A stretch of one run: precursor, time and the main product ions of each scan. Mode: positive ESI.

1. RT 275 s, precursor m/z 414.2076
105.073 (1) 117.076 (1) 119.085 (4) 129.098 (1) 140.108 (2) 148.113 (1) 159.116 (1) 196.065 (1) 201.079 (1) 214.071 (1) 214.141 (3) 231.097 (1) 232.085 (1) 236.128 (2) 270.234 (1) 288.104 (1) 340.164 (1) 369.681 (1) 411.685 (1) 412.180 (3) 412.696 (1) 414.203 (100)

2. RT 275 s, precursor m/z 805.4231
414.202 (100) 415.205 (22) 416.199 (35) 417.202 (6)

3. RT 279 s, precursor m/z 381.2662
131.088 (23) 135.080 (40) 137.057 (39) 140.106 (22) 141.112 (23) 143.088 (43) 143.107 (34) 149.098 (29) 166.966 (27) 171.061 (100) 172.067 (47) 185.099 (30) 187.078 (22) 195.090 (27) 203.016 (28) 217.070 (25) 259.083 (26) 299.159 (22) 312.202 (22) 317.168 (28) 379.170 (50) 379.244 (36)

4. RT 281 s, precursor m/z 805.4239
414.204 (100) 415.207 (17) 416.200 (30) 417.201 (6)

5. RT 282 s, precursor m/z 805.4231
414.203 (100) 415.207 (21) 416.201 (29) 417.202 (7)

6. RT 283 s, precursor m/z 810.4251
267.079 (4) 347.113 (5) 374.165 (5) 397.190 (10) 398.183 (4) 406.199 (4) 412.176 (4) 414.202 (100) 415.135 (4) 415.206 (38) 416.200 (98) 416.276 (3) 417.203 (54) 417.308 (5) 418.204 (9) 421.241 (3) 422.187 (6) 426.237 (4) 525.079 (4) 609.329 (4) 633.389 (5) 634.746 (4)

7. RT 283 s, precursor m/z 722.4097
236.123 (5) 267.092 (4) 329.167 (7) 331.188 (11) 332.191 (8) 333.201 (5) 349.176 (4) 359.212 (6) 363.219 (3) 393.255 (5) 397.190 (8) 398.199 (5) 412.191 (4) 413.996 (4) 414.201 (100) 415.206 (17) 416.200 (35) 416.293 (4) 417.198 (5) 427.182 (4) 437.195 (3) 680.398 (4)

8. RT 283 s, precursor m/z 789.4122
186.093 (5) 232.070 (3) 331.181 (3) 391.246 (3) 393.184 (3) 396.193 (13) 397.188 (100) 398.193 (39) 399.207 (7) 401.227 (8) 414.203 (50) 415.205 (10) 416.196 (23) 417.207 (5) 421.183 (4) 428.217 (10) 430.223 (3) 437.190 (3) 438.232 (4) 463.261 (4) 603.273 (3) 787.400 (5)

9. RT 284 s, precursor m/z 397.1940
95.091 (4) 105.073 (7) 107.083 (7) 109.102 (10) 123.077 (8) 140.108 (8) 149.097 (7) 158.116 (8) 190.138 (4) 191.145 (9) 192.081 (5) 196.064 (5) 203.055 (5) 214.101 (6) 248.101 (8) 262.123 (10) 354.236 (6) 377.207 (5) 394.218 (5) 395.167 (8) 395.216 (14) 397.190 (100)

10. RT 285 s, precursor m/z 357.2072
105.075 (6) 123.079 (10) 140.107 (100) 140.149 (8) 149.141 (7) 158.118 (11) 164.108 (8) 178.127 (7) 185.116 (7) 199.107 (11) 269.104 (7) 277.154 (6) 280.158 (7) 293.177 (6) 324.214 (8) 336.311 (7) 337.182 (8) 339.126 (8) 340.035 (6) 343.155 (8) 355.187 (13) 355.269 (6)

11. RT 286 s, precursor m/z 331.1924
48.899 (2) 105.070 (4) 107.087 (2) 121.066 (3) 130.070 (2) 131.083 (3) 141.071 (2) 145.035 (2) 147.120 (3) 149.104 (2) 150.056 (2) 159.118 (3) 163.087 (2) 185.139 (2) 229.103 (2) 237.085 (2) 259.087 (2) 264.958 (2) 295.065 (2) 301.221 (3) 329.171 (3) 331.189 (100)

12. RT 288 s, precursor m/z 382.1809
105.068 (2) 107.089 (1) 119.085 (1) 122.076 (2) 125.059 (1) 131.093 (1) 139.039 (2) 140.108 (2) 141.112 (2) 163.123 (2) 167.066 (2) 171.059 (1) 173.081 (2) 213.162 (2) 214.073 (1) 224.109 (2) 280.032 (2) 315.134 (2) 333.142 (2) 347.246 (2) 353.085 (2) 382.176 (100)

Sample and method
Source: Cyanobacteria
Acquired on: maXis
Preparation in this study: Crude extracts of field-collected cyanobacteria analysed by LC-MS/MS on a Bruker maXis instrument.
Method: maXis LC-MS/MS
Material: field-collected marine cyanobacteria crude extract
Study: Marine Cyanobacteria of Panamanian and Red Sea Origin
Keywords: cyanobacteria
